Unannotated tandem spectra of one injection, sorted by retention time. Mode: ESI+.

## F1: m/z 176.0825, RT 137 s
| m/z | rel. int. |
|---|---|
| 92.050 | 33 |
| 106.055 | 32 |
| 116.054 | 29 |
| 118.068 | 30 |
| 120.040 | 50 |
| 130.068 | 336 |
| 132.092 | 36 |
| 134.063 | 49 |
| 156.975 | 36 |
| 158.060 | 91 |
| 159.071 | 999 |
| 160.071 | 106 |
| 174.093 | 190 |

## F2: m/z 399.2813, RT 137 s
| m/z | rel. int. |
|---|---|
| 70.067 | 146 |
| 72.084 | 111 |
| 103.063 | 22 |
| 113.073 | 30 |
| 114.064 | 24 |
| 116.072 | 30 |
| 118.068 | 35 |
| 139.083 | 30 |
| 143.125 | 129 |
| 144.122 | 40 |
| 155.103 | 28 |
| 157.118 | 26 |
| 169.071 | 25 |
| 170.063 | 26 |
| 171.115 | 40 |
| 178.119 | 29 |
| 183.157 | 49 |
| 184.131 | 31 |
| 226.090 | 30 |
| 229.159 | 999 |
| 230.161 | 111 |
| 249.123 | 35 |
| 254.191 | 24 |
| 280.095 | 28 |
| 282.200 | 27 |
| 307.859 | 25 |
| 329.152 | 30 |
| 331.678 | 24 |

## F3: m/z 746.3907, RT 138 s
| m/z | rel. int. |
|---|---|
| 70.069 | 139 |
| 119.081 | 79 |
| 120.085 | 116 |
| 137.083 | 71 |
| 158.143 | 85 |
| 167.083 | 135 |
| 178.051 | 145 |
| 217.139 | 611 |
| 218.141 | 116 |
| 226.158 | 175 |
| 227.157 | 75 |
| 244.168 | 999 |
| 245.167 | 172 |
| 259.078 | 191 |
| 292.127 | 75 |
| 294.139 | 96 |
| 356.134 | 150 |
| 357.142 | 85 |
| 358.349 | 85 |
| 375.219 | 71 |
| 411.210 | 230 |
| 471.683 | 75 |
| 475.200 | 172 |
| 478.798 | 87 |
| 488.301 | 89 |
| 503.205 | 106 |
| 682.363 | 276 |
| 683.363 | 149 |

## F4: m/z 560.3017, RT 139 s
| m/z | rel. int. |
|---|---|
| 120.086 | 54 |
| 141.106 | 115 |
| 148.064 | 24 |
| 169.101 | 293 |
| 170.105 | 37 |
| 217.134 | 68 |
| 227.097 | 24 |
| 245.118 | 999 |
| 246.123 | 105 |
| 298.158 | 46 |
| 316.169 | 56 |
| 360.188 | 28 |
| 392.188 | 66 |
| 489.230 | 20 |

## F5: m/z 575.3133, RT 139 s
| m/z | rel. int. |
|---|---|
| 106.054 | 152 |
| 120.087 | 177 |
| 167.174 | 177 |
| 175.090 | 152 |
| 183.148 | 191 |
| 195.112 | 223 |
| 203.088 | 227 |
| 216.108 | 266 |
| 217.136 | 825 |
| 226.118 | 595 |
| 230.114 | 188 |
| 234.114 | 205 |
| 235.118 | 138 |
| 245.133 | 638 |
| 251.154 | 181 |
| 311.189 | 138 |
| 323.165 | 159 |
| 331.165 | 390 |
| 332.167 | 244 |
| 342.180 | 128 |
| 359.218 | 177 |
| 361.154 | 170 |
| 363.186 | 177 |
| 398.130 | 131 |
| 428.215 | 999 |
| 429.225 | 283 |
| 470.244 | 181 |
| 558.249 | 142 |

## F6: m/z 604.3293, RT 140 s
| m/z | rel. int. |
|---|---|
| 70.058 | 113 |
| 116.081 | 184 |
| 136.078 | 403 |
| 152.085 | 145 |
| 169.138 | 534 |
| 184.081 | 113 |
| 197.130 | 415 |
| 201.126 | 136 |
| 227.107 | 999 |
| 230.115 | 142 |
| 233.131 | 448 |
| 244.127 | 175 |
| 245.117 | 258 |
| 246.136 | 157 |
| 261.125 | 765 |
| 262.139 | 225 |
| 317.162 | 116 |
| 326.173 | 691 |
| 327.203 | 163 |
| 360.194 | 249 |
| 361.201 | 148 |
| 362.669 | 127 |
| 392.692 | 125 |
| 441.242 | 199 |
| 461.238 | 187 |
| 462.247 | 175 |
| 467.208 | 133 |
| 489.228 | 489 |

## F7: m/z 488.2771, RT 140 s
| m/z | rel. int. |
|---|---|
| 70.069 | 65 |
| 116.074 | 83 |
| 120.084 | 261 |
| 126.057 | 44 |
| 136.082 | 55 |
| 147.077 | 192 |
| 183.157 | 91 |
| 189.149 | 40 |
| 195.115 | 68 |
| 201.139 | 47 |
| 211.141 | 86 |
| 214.091 | 41 |
| 217.137 | 530 |
| 218.126 | 53 |
| 227.104 | 46 |
| 233.132 | 137 |
| 235.131 | 40 |
| 244.134 | 618 |
| 244.306 | 38 |
| 245.129 | 393 |
| 246.138 | 115 |
| 251.010 | 46 |
| 311.110 | 42 |
| 323.174 | 44 |
| 341.187 | 999 |
| 342.192 | 76 |
| 364.347 | 57 |
| 443.864 | 45 |

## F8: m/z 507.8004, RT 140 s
| m/z | rel. int. |
|---|---|
| 86.101 | 156 |
| 155.095 | 218 |
| 171.153 | 169 |
| 181.101 | 280 |
| 191.086 | 249 |
| 195.112 | 173 |
| 208.117 | 152 |
| 217.120 | 999 |
| 218.122 | 194 |
| 224.110 | 211 |
| 235.125 | 235 |
| 237.122 | 214 |
| 255.117 | 149 |
| 263.151 | 145 |
| 266.129 | 308 |
| 276.193 | 145 |
| 300.145 | 197 |
| 301.140 | 162 |
| 314.173 | 328 |
| 315.173 | 176 |
| 328.183 | 384 |
| 329.183 | 183 |
| 345.169 | 266 |
| 346.153 | 339 |
| 363.174 | 474 |
| 446.220 | 207 |
| 474.215 | 370 |
| 491.243 | 173 |

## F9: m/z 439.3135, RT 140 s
| m/z | rel. int. |
|---|---|
| 70.066 | 115 |
| 86.098 | 76 |
| 98.065 | 88 |
| 116.073 | 93 |
| 118.081 | 69 |
| 164.089 | 71 |
| 178.145 | 91 |
| 183.152 | 556 |
| 195.112 | 83 |
| 197.094 | 76 |
| 198.080 | 76 |
| 200.141 | 88 |
| 201.133 | 108 |
| 211.146 | 999 |
| 213.129 | 340 |
| 216.142 | 76 |
| 217.130 | 127 |
| 218.139 | 73 |
| 227.165 | 132 |
| 229.156 | 372 |
| 250.102 | 78 |
| 255.045 | 86 |
| 309.202 | 73 |
| 324.196 | 76 |
| 326.212 | 419 |
| 389.125 | 76 |
| 422.283 | 86 |
| 437.708 | 71 |

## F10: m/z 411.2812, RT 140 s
| m/z | rel. int. |
|---|---|
| 93.043 | 83 |
| 110.070 | 113 |
| 112.119 | 77 |
| 136.077 | 83 |
| 139.130 | 83 |
| 148.048 | 72 |
| 153.104 | 302 |
| 164.122 | 72 |
| 169.133 | 147 |
| 170.142 | 86 |
| 175.129 | 94 |
| 181.097 | 169 |
| 197.133 | 238 |
| 199.108 | 158 |
| 201.169 | 89 |
| 211.172 | 108 |
| 213.122 | 163 |
| 215.139 | 999 |
| 217.198 | 89 |
| 243.105 | 91 |
| 244.169 | 144 |
| 251.121 | 83 |
| 280.169 | 125 |
| 296.161 | 83 |
| 298.174 | 371 |
| 300.167 | 83 |
| 336.115 | 72 |
| 385.262 | 94 |

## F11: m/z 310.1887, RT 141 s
| m/z | rel. int. |
|---|---|
| 70.067 | 264 |
| 84.083 | 319 |
| 99.096 | 58 |
| 104.060 | 75 |
| 115.053 | 55 |
| 120.084 | 710 |
| 129.106 | 207 |
| 130.092 | 149 |
| 133.046 | 48 |
| 147.115 | 330 |
| 148.118 | 55 |
| 153.103 | 136 |
| 171.170 | 51 |
| 178.110 | 51 |
| 181.095 | 88 |
| 192.185 | 58 |
| 216.907 | 53 |
| 217.137 | 418 |
| 218.141 | 103 |
| 226.155 | 270 |
| 227.148 | 61 |
| 228.138 | 68 |
| 244.167 | 999 |
| 245.168 | 156 |
| 260.212 | 58 |
| 263.161 | 56 |
| 265.036 | 60 |
| 300.178 | 250 |

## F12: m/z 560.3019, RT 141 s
| m/z | rel. int. |
|---|---|
| 70.069 | 46 |
| 120.085 | 92 |
| 141.105 | 125 |
| 169.100 | 408 |
| 217.136 | 84 |
| 227.112 | 27 |
| 245.119 | 999 |
| 246.122 | 119 |
| 247.124 | 25 |
| 298.159 | 32 |
| 316.173 | 81 |
| 392.183 | 98 |
| 489.240 | 28 |

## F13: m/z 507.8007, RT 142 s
| m/z | rel. int. |
|---|---|
| 70.068 | 170 |
| 101.073 | 320 |
| 110.076 | 135 |
| 136.077 | 118 |
| 155.092 | 202 |
| 181.103 | 170 |
| 191.083 | 302 |
| 208.112 | 202 |
| 215.139 | 144 |
| 217.122 | 999 |
| 235.125 | 144 |
| 245.123 | 207 |
| 246.128 | 193 |
| 248.120 | 141 |
| 254.142 | 130 |
| 266.125 | 322 |
| 300.154 | 132 |
| 314.175 | 495 |
| 327.165 | 147 |
| 328.168 | 202 |
| 346.159 | 216 |
| 362.198 | 164 |
| 363.184 | 374 |
| 392.174 | 138 |
| 445.233 | 204 |
| 446.209 | 187 |
| 474.210 | 250 |
| 491.228 | 288 |

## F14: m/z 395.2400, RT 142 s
| m/z | rel. int. |
|---|---|
| 86.101 | 74 |
| 91.055 | 74 |
| 110.076 | 492 |
| 111.076 | 78 |
| 137.083 | 89 |
| 155.098 | 527 |
| 157.094 | 78 |
| 168.098 | 96 |
| 175.086 | 116 |
| 183.172 | 92 |
| 199.108 | 172 |
| 209.093 | 105 |
| 211.153 | 130 |
| 217.124 | 313 |
| 221.108 | 172 |
| 231.101 | 123 |
| 233.102 | 78 |
| 248.118 | 192 |
| 249.107 | 134 |
| 266.130 | 999 |
| 267.128 | 103 |
| 276.182 | 101 |
| 300.154 | 83 |
| 314.185 | 80 |
| 328.136 | 92 |
| 339.206 | 212 |
| 345.174 | 89 |
| 363.181 | 174 |

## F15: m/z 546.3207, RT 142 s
| m/z | rel. int. |
|---|---|
| 116.074 | 40 |
| 117.072 | 35 |
| 126.060 | 31 |
| 132.092 | 37 |
| 136.079 | 110 |
| 137.076 | 32 |
| 143.121 | 46 |
| 159.095 | 52 |
| 171.120 | 38 |
| 172.122 | 49 |
| 226.121 | 70 |
| 229.146 | 32 |
| 232.091 | 33 |
| 233.130 | 999 |
| 233.219 | 47 |
| 234.133 | 71 |
| 242.145 | 53 |
| 247.110 | 47 |
| 261.125 | 434 |
| 268.164 | 89 |
| 269.174 | 46 |
| 279.136 | 76 |
| 284.143 | 53 |
| 337.144 | 80 |
| 357.215 | 39 |
| 376.189 | 144 |
| 377.190 | 80 |
| 449.153 | 37 |

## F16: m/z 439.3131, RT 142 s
| m/z | rel. int. |
|---|---|
| 70.065 | 275 |
| 71.066 | 100 |
| 86.095 | 164 |
| 98.065 | 111 |
| 123.043 | 111 |
| 155.047 | 143 |
| 172.030 | 96 |
| 173.101 | 96 |
| 181.066 | 121 |
| 183.154 | 999 |
| 184.150 | 114 |
| 187.120 | 96 |
| 197.130 | 111 |
| 211.147 | 945 |
| 212.155 | 103 |
| 213.127 | 342 |
| 215.146 | 175 |
| 225.161 | 203 |
| 226.090 | 107 |
| 229.158 | 910 |
| 230.154 | 132 |
| 231.072 | 107 |
| 244.100 | 107 |
| 244.175 | 125 |
| 263.171 | 107 |
| 326.211 | 749 |
| 327.219 | 164 |
| 373.187 | 103 |

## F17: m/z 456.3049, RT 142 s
| m/z | rel. int. |
|---|---|
| 70.068 | 55 |
| 86.101 | 34 |
| 115.089 | 118 |
| 129.076 | 30 |
| 132.102 | 41 |
| 157.062 | 41 |
| 169.135 | 279 |
| 197.131 | 320 |
| 198.126 | 327 |
| 199.129 | 76 |
| 225.124 | 107 |
| 226.121 | 999 |
| 227.127 | 124 |
| 229.160 | 32 |
| 241.113 | 30 |
| 242.153 | 603 |
| 243.139 | 298 |
| 244.130 | 119 |
| 260.167 | 292 |
| 263.145 | 58 |
| 282.114 | 31 |
| 325.191 | 90 |
| 340.186 | 385 |
| 341.200 | 69 |
| 357.215 | 651 |
| 358.216 | 126 |
| 359.225 | 50 |
| 360.195 | 44 |

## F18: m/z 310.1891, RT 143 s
| m/z | rel. int. |
|---|---|
| 70.067 | 227 |
| 71.073 | 24 |
| 84.084 | 159 |
| 104.055 | 130 |
| 116.074 | 23 |
| 120.085 | 215 |
| 129.106 | 98 |
| 130.092 | 93 |
| 147.118 | 317 |
| 148.118 | 31 |
| 153.107 | 53 |
| 209.135 | 31 |
| 217.137 | 302 |
| 218.140 | 41 |
| 226.156 | 117 |
| 227.146 | 48 |
| 244.169 | 999 |
| 245.157 | 60 |
| 263.136 | 27 |
| 282.165 | 21 |
| 300.174 | 96 |

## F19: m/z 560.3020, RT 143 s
| m/z | rel. int. |
|---|---|
| 70.069 | 66 |
| 120.086 | 41 |
| 141.106 | 151 |
| 169.101 | 352 |
| 170.102 | 20 |
| 213.164 | 24 |
| 217.139 | 47 |
| 229.156 | 33 |
| 245.117 | 999 |
| 246.120 | 65 |
| 247.125 | 28 |
| 263.141 | 25 |
| 298.159 | 36 |
| 316.169 | 51 |
| 360.195 | 29 |
| 392.188 | 61 |
| 489.231 | 35 |

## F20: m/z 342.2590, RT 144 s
| m/z | rel. int. |
|---|---|
| 70.065 | 91 |
| 84.084 | 30 |
| 86.101 | 88 |
| 155.092 | 52 |
| 156.081 | 34 |
| 161.106 | 31 |
| 183.149 | 103 |
| 191.161 | 44 |
| 199.182 | 69 |
| 205.139 | 33 |
| 208.104 | 44 |
| 211.172 | 43 |
| 223.128 | 35 |
| 225.017 | 26 |
| 226.828 | 26 |
| 229.158 | 999 |
| 230.162 | 164 |
| 231.169 | 35 |
| 232.139 | 48 |
| 233.141 | 30 |
| 237.099 | 35 |
| 238.082 | 53 |
| 239.185 | 31 |
| 244.162 | 40 |
| 247.126 | 39 |
| 250.101 | 46 |
| 266.127 | 27 |
| 283.111 | 27 |

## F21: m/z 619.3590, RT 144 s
| m/z | rel. int. |
|---|---|
| 104.054 | 92 |
| 120.089 | 72 |
| 147.119 | 114 |
| 181.100 | 137 |
| 201.106 | 167 |
| 217.136 | 110 |
| 226.157 | 146 |
| 227.132 | 78 |
| 229.119 | 134 |
| 230.104 | 54 |
| 235.042 | 55 |
| 244.169 | 999 |
| 245.158 | 174 |
| 282.168 | 53 |
| 310.155 | 91 |
| 314.164 | 80 |
| 328.169 | 70 |
| 342.187 | 62 |
| 352.723 | 58 |
| 358.157 | 74 |
| 376.174 | 377 |
| 377.175 | 143 |
| 378.179 | 53 |
| 391.236 | 120 |
| 408.202 | 89 |
| 473.208 | 51 |
| 488.289 | 171 |
| 602.292 | 51 |

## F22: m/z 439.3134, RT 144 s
| m/z | rel. int. |
|---|---|
| 70.070 | 59 |
| 84.084 | 101 |
| 86.096 | 87 |
| 116.074 | 105 |
| 126.052 | 99 |
| 140.145 | 53 |
| 154.144 | 63 |
| 156.086 | 45 |
| 160.088 | 48 |
| 169.099 | 63 |
| 183.153 | 694 |
| 184.150 | 77 |
| 203.153 | 44 |
| 211.148 | 429 |
| 212.150 | 87 |
| 213.127 | 190 |
| 217.076 | 44 |
| 226.090 | 56 |
| 229.159 | 999 |
| 230.153 | 50 |
| 244.172 | 53 |
| 261.128 | 68 |
| 315.657 | 50 |
| 326.210 | 316 |
| 327.209 | 185 |
| 342.141 | 99 |
| 343.152 | 45 |
| 429.240 | 51 |

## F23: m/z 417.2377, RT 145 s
| m/z | rel. int. |
|---|---|
| 70.070 | 136 |
| 71.071 | 40 |
| 101.028 | 38 |
| 112.984 | 66 |
| 116.073 | 61 |
| 120.087 | 35 |
| 127.090 | 639 |
| 128.095 | 53 |
| 138.100 | 40 |
| 153.084 | 35 |
| 155.085 | 999 |
| 156.086 | 74 |
| 160.105 | 31 |
| 162.079 | 38 |
| 171.078 | 45 |
| 217.138 | 151 |
| 225.087 | 46 |
| 235.121 | 38 |
| 245.140 | 90 |
| 263.141 | 44 |
| 274.158 | 53 |
| 284.149 | 66 |
| 285.088 | 35 |
| 302.155 | 32 |
| 306.172 | 37 |
| 310.111 | 36 |
| 346.218 | 34 |
| 360.190 | 42 |

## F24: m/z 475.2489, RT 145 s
| m/z | rel. int. |
|---|---|
| 70.067 | 22 |
| 171.079 | 125 |
| 183.154 | 29 |
| 219.084 | 175 |
| 229.159 | 999 |
| 230.161 | 60 |

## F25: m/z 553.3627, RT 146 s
| m/z | rel. int. |
|---|---|
| 87.062 | 40 |
| 165.062 | 40 |
| 167.086 | 159 |
| 183.149 | 133 |
| 184.103 | 65 |
| 211.150 | 133 |
| 212.107 | 268 |
| 213.102 | 48 |
| 228.140 | 37 |
| 229.160 | 999 |
| 230.161 | 137 |
| 239.141 | 62 |
| 243.115 | 38 |
| 244.141 | 117 |
| 245.127 | 67 |
| 247.127 | 38 |
| 263.130 | 39 |
| 267.143 | 62 |
| 280.172 | 60 |
| 284.159 | 85 |
| 308.155 | 69 |
| 309.152 | 162 |
| 325.191 | 219 |
| 326.192 | 83 |
| 343.206 | 135 |
| 368.691 | 53 |
| 440.253 | 225 |
| 441.259 | 99 |

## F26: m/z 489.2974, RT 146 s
| m/z | rel. int. |
|---|---|
| 70.070 | 175 |
| 71.071 | 94 |
| 86.101 | 104 |
| 102.056 | 63 |
| 110.070 | 97 |
| 116.074 | 81 |
| 136.079 | 463 |
| 172.114 | 74 |
| 183.151 | 644 |
| 184.163 | 67 |
| 211.148 | 764 |
| 217.137 | 66 |
| 226.123 | 83 |
| 229.157 | 140 |
| 233.133 | 999 |
| 234.145 | 69 |
| 245.133 | 398 |
| 247.053 | 69 |
| 257.116 | 63 |
| 261.126 | 672 |
| 262.123 | 118 |
| 263.146 | 126 |
| 279.137 | 359 |
| 305.155 | 101 |
| 341.177 | 69 |
| 374.211 | 124 |
| 376.190 | 186 |
| 391.197 | 64 |

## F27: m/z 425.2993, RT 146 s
| m/z | rel. int. |
|---|---|
| 70.068 | 144 |
| 72.083 | 98 |
| 86.100 | 331 |
| 116.073 | 159 |
| 126.060 | 93 |
| 139.046 | 66 |
| 143.096 | 54 |
| 169.136 | 810 |
| 170.139 | 150 |
| 171.128 | 58 |
| 183.153 | 554 |
| 184.147 | 58 |
| 185.172 | 54 |
| 197.132 | 560 |
| 198.130 | 126 |
| 204.109 | 55 |
| 211.149 | 993 |
| 212.146 | 92 |
| 215.142 | 999 |
| 216.140 | 60 |
| 229.155 | 125 |
| 242.102 | 68 |
| 244.170 | 52 |
| 289.007 | 151 |
| 310.220 | 131 |
| 312.194 | 96 |
| 313.205 | 54 |
| 340.207 | 55 |

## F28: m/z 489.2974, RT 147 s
| m/z | rel. int. |
|---|---|
| 70.068 | 49 |
| 86.100 | 98 |
| 98.065 | 60 |
| 116.075 | 217 |
| 126.060 | 45 |
| 136.080 | 390 |
| 137.081 | 23 |
| 147.053 | 23 |
| 155.159 | 24 |
| 183.153 | 325 |
| 184.151 | 36 |
| 201.123 | 21 |
| 211.149 | 534 |
| 212.150 | 88 |
| 229.134 | 26 |
| 233.133 | 999 |
| 234.138 | 117 |
| 245.135 | 23 |
| 261.127 | 477 |
| 262.127 | 92 |
| 263.142 | 156 |
| 279.136 | 318 |
| 280.148 | 22 |
| 374.211 | 102 |
| 375.218 | 40 |
| 376.191 | 106 |
| 377.195 | 35 |

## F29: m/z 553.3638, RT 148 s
| m/z | rel. int. |
|---|---|
| 167.086 | 50 |
| 183.152 | 86 |
| 184.111 | 80 |
| 195.082 | 45 |
| 211.147 | 98 |
| 212.107 | 376 |
| 213.108 | 37 |
| 229.160 | 999 |
| 230.162 | 108 |
| 239.142 | 66 |
| 267.140 | 90 |
| 280.165 | 21 |
| 307.178 | 42 |
| 308.164 | 40 |
| 309.152 | 145 |
| 310.157 | 29 |
| 325.190 | 200 |
| 326.181 | 83 |
| 343.202 | 110 |
| 377.221 | 22 |
| 423.232 | 27 |
| 440.253 | 131 |
| 441.252 | 44 |

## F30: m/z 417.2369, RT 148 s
| m/z | rel. int. |
|---|---|
| 70.070 | 46 |
| 116.075 | 80 |
| 120.087 | 161 |
| 127.092 | 410 |
| 129.103 | 49 |
| 144.058 | 53 |
| 155.083 | 999 |
| 156.086 | 109 |
| 163.127 | 59 |
| 173.127 | 48 |
| 188.081 | 48 |
| 189.079 | 59 |
| 197.094 | 54 |
| 199.077 | 48 |
| 217.133 | 63 |
| 219.138 | 49 |
| 226.167 | 59 |
| 237.100 | 58 |
| 263.148 | 76 |
| 269.999 | 82 |
| 272.098 | 46 |
| 274.163 | 63 |
| 284.147 | 59 |
| 319.145 | 56 |
| 331.214 | 54 |
| 342.680 | 76 |
| 358.156 | 88 |
| 375.207 | 46 |

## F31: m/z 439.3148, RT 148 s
| m/z | rel. int. |
|---|---|
| 70.064 | 25 |
| 86.101 | 92 |
| 87.097 | 34 |
| 98.069 | 37 |
| 114.098 | 33 |
| 116.072 | 78 |
| 120.085 | 32 |
| 129.105 | 38 |
| 155.087 | 29 |
| 155.159 | 33 |
| 167.157 | 55 |
| 183.154 | 527 |
| 184.165 | 31 |
| 195.124 | 34 |
| 196.120 | 31 |
| 203.063 | 44 |
| 211.147 | 608 |
| 213.125 | 69 |
| 229.160 | 999 |
| 230.157 | 90 |
| 242.092 | 36 |
| 255.171 | 51 |
| 312.155 | 28 |
| 326.211 | 731 |
| 326.348 | 31 |
| 326.837 | 33 |
| 327.218 | 56 |
| 342.147 | 43 |

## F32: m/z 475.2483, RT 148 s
| m/z | rel. int. |
|---|---|
| 70.068 | 61 |
| 86.101 | 84 |
| 104.055 | 35 |
| 142.057 | 49 |
| 153.095 | 52 |
| 159.058 | 45 |
| 169.148 | 33 |
| 171.078 | 392 |
| 172.089 | 33 |
| 181.135 | 34 |
| 183.146 | 47 |
| 186.180 | 35 |
| 188.072 | 35 |
| 214.054 | 34 |
| 219.082 | 150 |
| 222.131 | 33 |
| 224.092 | 36 |
| 229.162 | 999 |
| 230.166 | 55 |
| 235.121 | 36 |
| 238.161 | 51 |
| 259.144 | 42 |
| 286.176 | 33 |
| 287.202 | 34 |
| 293.152 | 54 |
| 342.138 | 40 |
| 372.262 | 44 |
| 413.228 | 38 |

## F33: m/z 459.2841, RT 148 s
| m/z | rel. int. |
|---|---|
| 70.066 | 84 |
| 126.060 | 60 |
| 135.076 | 59 |
| 146.016 | 62 |
| 157.102 | 54 |
| 169.136 | 508 |
| 179.128 | 72 |
| 185.172 | 50 |
| 195.122 | 57 |
| 197.133 | 186 |
| 201.111 | 50 |
| 205.103 | 94 |
| 211.141 | 82 |
| 217.141 | 70 |
| 225.114 | 57 |
| 228.108 | 59 |
| 229.152 | 149 |
| 230.118 | 69 |
| 251.134 | 74 |
| 263.143 | 999 |
| 264.146 | 186 |
| 302.104 | 52 |
| 312.112 | 54 |
| 318.212 | 54 |
| 337.145 | 65 |
| 344.169 | 54 |
| 360.193 | 615 |
| 361.198 | 171 |

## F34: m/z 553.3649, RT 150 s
| m/z | rel. int. |
|---|---|
| 70.067 | 32 |
| 139.089 | 22 |
| 167.085 | 70 |
| 183.153 | 129 |
| 184.111 | 85 |
| 195.083 | 50 |
| 211.149 | 119 |
| 212.107 | 431 |
| 213.110 | 31 |
| 220.149 | 22 |
| 229.160 | 999 |
| 230.162 | 97 |
| 239.143 | 54 |
| 264.139 | 32 |
| 267.136 | 87 |
| 292.131 | 25 |
| 307.179 | 52 |
| 308.167 | 68 |
| 309.153 | 123 |
| 310.156 | 29 |
| 325.191 | 184 |
| 326.181 | 80 |
| 343.202 | 96 |
| 344.198 | 22 |
| 405.212 | 23 |
| 440.256 | 130 |
| 441.254 | 23 |
| 536.312 | 24 |

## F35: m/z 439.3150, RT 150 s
| m/z | rel. int. |
|---|---|
| 70.067 | 88 |
| 71.071 | 43 |
| 86.100 | 91 |
| 98.063 | 30 |
| 99.069 | 25 |
| 126.057 | 30 |
| 167.128 | 23 |
| 183.154 | 501 |
| 195.116 | 34 |
| 211.149 | 302 |
| 212.149 | 49 |
| 213.133 | 34 |
| 229.159 | 999 |
| 230.160 | 63 |
| 245.127 | 27 |
| 308.192 | 21 |
| 326.211 | 769 |
| 327.214 | 125 |
| 328.210 | 22 |

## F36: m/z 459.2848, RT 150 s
| m/z | rel. int. |
|---|---|
| 70.070 | 54 |
| 98.061 | 34 |
| 113.113 | 20 |
| 169.137 | 188 |
| 170.136 | 43 |
| 194.099 | 20 |
| 195.114 | 30 |
| 197.132 | 193 |
| 198.132 | 50 |
| 212.099 | 20 |
| 213.122 | 35 |
| 217.140 | 49 |
| 229.158 | 88 |
| 245.124 | 26 |
| 251.150 | 54 |
| 263.142 | 999 |
| 264.146 | 86 |
| 265.150 | 32 |
| 312.191 | 20 |
| 314.199 | 23 |
| 348.189 | 34 |
| 360.194 | 548 |
| 361.206 | 144 |
| 364.225 | 28 |
| 396.131 | 26 |
| 409.466 | 26 |

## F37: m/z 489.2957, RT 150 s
| m/z | rel. int. |
|---|---|
| 70.064 | 109 |
| 101.073 | 87 |
| 136.085 | 114 |
| 137.085 | 140 |
| 155.095 | 117 |
| 170.054 | 112 |
| 183.154 | 346 |
| 185.059 | 100 |
| 201.133 | 95 |
| 211.147 | 377 |
| 212.166 | 106 |
| 217.131 | 98 |
| 218.139 | 106 |
| 225.161 | 89 |
| 229.155 | 452 |
| 230.163 | 100 |
| 233.129 | 477 |
| 234.118 | 92 |
| 245.133 | 999 |
| 261.132 | 617 |
| 263.145 | 748 |
| 267.116 | 212 |
| 267.804 | 123 |
| 279.137 | 427 |
| 303.157 | 89 |
| 326.205 | 112 |
| 337.156 | 126 |
| 376.187 | 232 |

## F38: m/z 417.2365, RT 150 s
| m/z | rel. int. |
|---|---|
| 70.068 | 52 |
| 116.077 | 84 |
| 120.082 | 109 |
| 127.090 | 324 |
| 138.130 | 45 |
| 144.089 | 40 |
| 152.078 | 41 |
| 155.085 | 999 |
| 156.087 | 66 |
| 160.080 | 34 |
| 166.055 | 37 |
| 170.071 | 36 |
| 186.098 | 46 |
| 201.133 | 39 |
| 211.107 | 36 |
| 212.090 | 42 |
| 215.904 | 34 |
| 217.148 | 71 |
| 224.148 | 36 |
| 227.136 | 34 |
| 233.131 | 49 |
| 240.172 | 49 |
| 244.159 | 45 |
| 284.143 | 36 |
| 299.141 | 39 |
| 302.156 | 47 |
| 317.200 | 42 |
| 381.144 | 35 |

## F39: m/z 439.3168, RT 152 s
| m/z | rel. int. |
|---|---|
| 70.068 | 57 |
| 86.099 | 52 |
| 98.062 | 48 |
| 126.061 | 23 |
| 167.151 | 25 |
| 183.154 | 310 |
| 184.158 | 30 |
| 195.117 | 21 |
| 211.149 | 244 |
| 212.151 | 23 |
| 229.160 | 999 |
| 230.161 | 87 |
| 326.212 | 820 |
| 327.215 | 139 |

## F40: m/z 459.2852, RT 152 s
| m/z | rel. int. |
|---|---|
| 70.070 | 116 |
| 98.061 | 53 |
| 126.059 | 76 |
| 130.172 | 23 |
| 136.077 | 22 |
| 167.122 | 38 |
| 169.136 | 284 |
| 176.058 | 21 |
| 195.112 | 22 |
| 197.129 | 336 |
| 198.131 | 40 |
| 211.153 | 27 |
| 215.146 | 28 |
| 229.162 | 78 |
| 240.083 | 24 |
| 245.126 | 29 |
| 251.139 | 27 |
| 263.143 | 999 |
| 264.144 | 96 |
| 281.964 | 22 |
| 282.157 | 24 |
| 300.046 | 22 |
| 312.168 | 22 |
| 348.197 | 95 |
| 360.194 | 663 |
| 361.201 | 80 |
| 362.193 | 35 |
| 364.207 | 28 |

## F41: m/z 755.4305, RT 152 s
| m/z | rel. int. |
|---|---|
| 86.096 | 39 |
| 157.062 | 35 |
| 167.084 | 81 |
| 184.112 | 121 |
| 195.081 | 45 |
| 203.072 | 65 |
| 212.106 | 616 |
| 213.112 | 37 |
| 226.119 | 57 |
| 229.159 | 999 |
| 230.162 | 92 |
| 309.147 | 71 |
| 316.155 | 76 |
| 326.175 | 47 |
| 343.195 | 71 |
| 344.205 | 44 |
| 354.170 | 40 |
| 355.156 | 41 |
| 396.230 | 47 |
| 413.198 | 36 |
| 440.254 | 531 |
| 441.256 | 119 |
| 472.238 | 99 |
| 482.225 | 32 |
| 510.218 | 57 |
| 511.233 | 33 |
| 527.244 | 54 |
| 553.324 | 32 |

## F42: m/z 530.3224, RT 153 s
| m/z | rel. int. |
|---|---|
| 70.070 | 61 |
| 86.101 | 62 |
| 120.088 | 56 |
| 127.089 | 95 |
| 149.082 | 59 |
| 155.088 | 474 |
| 183.156 | 96 |
| 197.067 | 62 |
| 197.139 | 51 |
| 202.128 | 51 |
| 211.144 | 83 |
| 217.138 | 272 |
| 218.139 | 54 |
| 229.159 | 999 |
| 230.156 | 91 |
| 245.139 | 59 |
| 251.149 | 59 |
| 274.152 | 64 |
| 284.108 | 150 |
| 285.131 | 54 |
| 286.180 | 140 |
| 287.180 | 56 |
| 302.150 | 108 |
| 365.239 | 54 |
| 383.231 | 84 |
| 384.226 | 86 |
| 412.166 | 52 |
| 462.220 | 54 |

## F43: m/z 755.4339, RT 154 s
| m/z | rel. int. |
|---|---|
| 86.101 | 43 |
| 167.084 | 86 |
| 175.072 | 23 |
| 184.111 | 111 |
| 195.083 | 46 |
| 203.070 | 40 |
| 212.108 | 733 |
| 213.108 | 72 |
| 229.160 | 999 |
| 230.162 | 150 |
| 264.135 | 22 |
| 300.125 | 37 |
| 309.153 | 58 |
| 316.154 | 78 |
| 317.155 | 37 |
| 325.189 | 31 |
| 326.181 | 47 |
| 343.203 | 69 |
| 354.170 | 21 |
| 397.142 | 30 |
| 413.205 | 70 |
| 423.228 | 72 |
| 440.255 | 733 |
| 441.257 | 125 |
| 482.229 | 34 |
| 510.224 | 34 |
| 527.248 | 72 |
| 553.340 | 26 |

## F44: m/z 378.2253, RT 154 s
| m/z | rel. int. |
|---|---|
| 70.068 | 444 |
| 86.100 | 378 |
| 153.069 | 120 |
| 157.064 | 378 |
| 166.096 | 128 |
| 167.084 | 766 |
| 175.076 | 171 |
| 176.075 | 111 |
| 183.153 | 448 |
| 184.109 | 324 |
| 185.104 | 107 |
| 195.084 | 270 |
| 196.068 | 149 |
| 201.126 | 103 |
| 203.073 | 512 |
| 204.072 | 107 |
| 212.108 | 731 |
| 213.114 | 208 |
| 229.159 | 999 |
| 230.165 | 169 |
| 264.141 | 111 |
| 270.145 | 159 |
| 280.164 | 180 |
| 290.147 | 116 |
| 308.176 | 105 |
| 309.150 | 382 |
| 316.159 | 118 |
| 326.174 | 167 |

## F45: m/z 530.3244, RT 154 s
| m/z | rel. int. |
|---|---|
| 114.078 | 77 |
| 120.083 | 134 |
| 127.096 | 119 |
| 128.086 | 92 |
| 136.077 | 72 |
| 155.084 | 372 |
| 179.047 | 69 |
| 181.135 | 69 |
| 215.115 | 94 |
| 216.120 | 87 |
| 217.136 | 374 |
| 229.034 | 109 |
| 229.157 | 999 |
| 230.153 | 136 |
| 245.129 | 183 |
| 248.109 | 79 |
| 256.115 | 92 |
| 271.142 | 84 |
| 274.156 | 74 |
| 275.166 | 117 |
| 286.173 | 92 |
| 302.155 | 114 |
| 303.156 | 77 |
| 316.156 | 74 |
| 363.677 | 89 |
| 383.227 | 176 |
| 384.234 | 139 |
| 447.834 | 79 |

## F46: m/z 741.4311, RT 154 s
| m/z | rel. int. |
|---|---|
| 155.083 | 196 |
| 183.155 | 167 |
| 187.116 | 99 |
| 213.090 | 175 |
| 217.136 | 357 |
| 230.117 | 999 |
| 231.120 | 120 |
| 240.178 | 235 |
| 245.133 | 289 |
| 251.155 | 89 |
| 252.136 | 260 |
| 284.138 | 142 |
| 285.199 | 213 |
| 302.151 | 251 |
| 337.229 | 465 |
| 343.224 | 89 |
| 345.257 | 95 |
| 365.222 | 463 |
| 366.230 | 120 |
| 399.204 | 135 |
| 440.247 | 135 |
| 484.292 | 663 |
| 485.298 | 112 |
| 497.284 | 131 |
| 512.291 | 752 |
| 513.287 | 389 |
| 577.299 | 106 |
| 594.320 | 129 |

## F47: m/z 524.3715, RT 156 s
| m/z | rel. int. |
|---|---|
| 70.070 | 102 |
| 72.079 | 48 |
| 86.101 | 89 |
| 116.073 | 146 |
| 155.158 | 47 |
| 169.136 | 999 |
| 170.144 | 48 |
| 185.167 | 287 |
| 187.172 | 45 |
| 197.133 | 977 |
| 198.135 | 128 |
| 201.141 | 44 |
| 211.150 | 86 |
| 212.147 | 44 |
| 213.164 | 264 |
| 214.165 | 80 |
| 215.137 | 57 |
| 229.159 | 63 |
| 238.121 | 47 |
| 251.201 | 64 |
| 296.204 | 76 |
| 305.101 | 41 |
| 310.215 | 459 |
| 311.213 | 96 |
| 312.199 | 284 |
| 378.237 | 44 |
| 387.140 | 42 |
| 468.696 | 54 |

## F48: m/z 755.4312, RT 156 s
| m/z | rel. int. |
|---|---|
| 86.099 | 102 |
| 167.083 | 99 |
| 184.113 | 105 |
| 195.076 | 155 |
| 197.138 | 108 |
| 212.106 | 718 |
| 229.156 | 799 |
| 230.167 | 111 |
| 240.142 | 84 |
| 244.129 | 114 |
| 265.098 | 102 |
| 270.145 | 99 |
| 273.118 | 93 |
| 288.152 | 87 |
| 295.130 | 84 |
| 309.145 | 126 |
| 316.151 | 99 |
| 325.191 | 117 |
| 326.188 | 144 |
| 354.155 | 87 |
| 395.226 | 105 |
| 423.227 | 269 |
| 439.297 | 93 |
| 440.255 | 999 |
| 441.255 | 287 |
| 527.248 | 138 |
| 633.274 | 93 |
| 752.351 | 108 |

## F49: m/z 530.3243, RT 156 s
| m/z | rel. int. |
|---|---|
| 70.064 | 75 |
| 98.052 | 53 |
| 120.083 | 129 |
| 127.092 | 188 |
| 155.084 | 376 |
| 183.148 | 80 |
| 188.111 | 64 |
| 201.123 | 49 |
| 212.099 | 53 |
| 217.136 | 284 |
| 218.148 | 51 |
| 229.157 | 999 |
| 230.160 | 143 |
| 245.138 | 110 |
| 251.151 | 51 |
| 253.135 | 54 |
| 265.160 | 62 |
| 267.103 | 62 |
| 274.158 | 76 |
| 276.150 | 92 |
| 284.146 | 78 |
| 286.180 | 229 |
| 288.932 | 54 |
| 302.149 | 100 |
| 323.188 | 75 |
| 334.294 | 53 |
| 376.162 | 67 |
| 383.225 | 225 |

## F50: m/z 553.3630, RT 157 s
| m/z | rel. int. |
|---|---|
| 110.083 | 44 |
| 167.157 | 51 |
| 170.137 | 47 |
| 176.049 | 48 |
| 183.152 | 47 |
| 185.094 | 45 |
| 185.163 | 45 |
| 200.147 | 172 |
| 201.125 | 107 |
| 212.108 | 180 |
| 213.093 | 87 |
| 226.118 | 64 |
| 229.158 | 999 |
| 230.168 | 98 |
| 234.095 | 41 |
| 245.116 | 45 |
| 309.150 | 48 |
| 324.140 | 54 |
| 324.243 | 50 |
| 326.209 | 811 |
| 327.213 | 162 |
| 332.176 | 51 |
| 360.196 | 44 |
| 366.173 | 61 |
| 439.190 | 57 |
| 440.292 | 54 |
| 477.166 | 47 |
| 507.267 | 45 |

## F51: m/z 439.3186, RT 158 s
| m/z | rel. int. |
|---|---|
| 70.068 | 88 |
| 86.100 | 108 |
| 98.064 | 49 |
| 116.075 | 126 |
| 126.060 | 29 |
| 183.154 | 955 |
| 184.155 | 101 |
| 211.149 | 999 |
| 212.150 | 98 |
| 229.159 | 243 |
| 230.162 | 40 |
| 255.174 | 24 |
| 324.233 | 63 |
| 326.213 | 129 |
| 327.214 | 23 |

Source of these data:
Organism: Pseudomonas aeruginosa
Instrument: microTOF LC
Sample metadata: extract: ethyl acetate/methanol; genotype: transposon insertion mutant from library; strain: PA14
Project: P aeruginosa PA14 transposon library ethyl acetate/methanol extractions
